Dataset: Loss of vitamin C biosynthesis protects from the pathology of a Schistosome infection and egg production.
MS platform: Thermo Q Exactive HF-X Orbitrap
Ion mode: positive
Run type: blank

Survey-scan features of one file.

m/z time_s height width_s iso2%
83.060 302 7.6e6 5 -
86.096 302 7.2e6 8 -
104.107 302 1.2e6 7 -
124.087 302 9.5e5 6 -
132.102 305 3.0e7 13 -
118.086 306 3.2e7 10 -
86.096 306 6.3e6 5 -
83.060 306 6.2e6 13 -
88.076 306 1.3e6 21 -
118.086 311 3.0e7 7 -
181.028 311 6.1e6 29 -
165.051 311 5.9e6 30 -
86.096 316 8.4e6 6 -
132.102 317 5.9e7 21 -
176.139 317 2.3e6 6 -
79.990 317 1.4e6 7 -
204.994 317 1.3e6 44 57
86.096 318 8.1e6 5 -
118.086 322 6.1e7 8 -
213.101 322 2.4e6 11 -
156.933 324 1.4e6 13 -
118.086 325 5.6e7 5 -
86.096 325 1.7e7 18 -
258.929 325 1.3e6 13 -
150.058 326 2.0e7 7 2
133.031 329 2.7e6 10 -
274.902 329 1.4e6 13 -
86.096 330 1.3e7 7 -
188.070 330 2.1e6 10 -
140.959 330 1.6e6 8 -
212.095 332 4.4e7 13 2
353.116 332 1.2e7 7 2
309.126 332 2.3e6 6 -
165.050 337 3.4e6 9 -
539.117 337 1.7e6 9 63
299.043 337 1.1e6 14 -
297.158 338 2.0e7 6 -
261.087 339 3.8e7 11 3
277.061 339 3.7e7 7 4
239.108 339 7.9e6 9 -
298.153 339 4.3e6 10 -
239.098 339 2.7e6 11 -
302.113 339 1.8e6 8 -
499.185 340 1.8e7 10 6
515.159 340 4.7e6 10 15
738.286 340 2.2e6 10 -
240.105 340 1.8e6 8 -
239.096 340 1.6e6 15 -
240.103 340 1.4e6 11 -
171.149 340 1.2e6 13 -
239.038 341 2.6e6 15 -
279.059 344 1.1e6 6 -
239.106 345 8.8e8 11 4
477.204 345 1.3e8 9 5
737.283 345 8.2e6 10 -
715.301 345 3.1e6 8 9
975.381 345 2.8e6 9 22
240.105 345 2.5e6 5 -
131.117 345 1.6e6 14 -
753.253 345 1.1e6 10 -
356.184 345 1.1e6 10 -
118.086 346 4.1e7 5 -
72.081 346 2.5e6 18 -
139.050 346 2.0e6 5 -
450.192 346 2.0e6 7 -
213.123 346 1.2e6 6 -
244.128 346 9.7e5 3 -
104.070 349 1.9e6 9 -
212.095 350 9.6e7 8 3
118.086 350 3.0e7 7 -
122.081 350 5.0e6 5 -
188.070 350 4.7e6 7 -
205.097 350 2.3e6 11 -
171.112 350 1.9e6 18 -
88.075 350 1.8e6 55 -
250.050 350 1.7e6 5 -
112.050 350 1.5e6 6 -
234.076 350 1.0e6 9 -
116.070 351 2.1e7 6 -
132.102 353 2.9e6 10 -
118.086 355 3.2e7 3 -
83.060 355 7.2e6 18 -
122.081 355 6.1e6 9 -
104.070 356 2.9e6 16 -
118.086 361 2.8e7 6 -
70.065 362 5.1e6 5 -
182.081 363 2.6e6 6 -
118.086 364 3.4e7 5 -
95.060 364 3.2e6 12 -
129.102 364 1.7e6 8 -
353.115 364 1.2e6 9 -
116.073 366 9.9e5 15 -
182.081 368 2.2e6 6 -
70.065 370 3.0e6 7 -
72.081 373 3.8e6 10 -
166.107 373 1.8e6 10 -
116.070 375 1.7e8 6 -
118.086 375 3.7e7 6 -
117.074 375 9.6e6 8 -
83.060 375 7.3e6 8 -
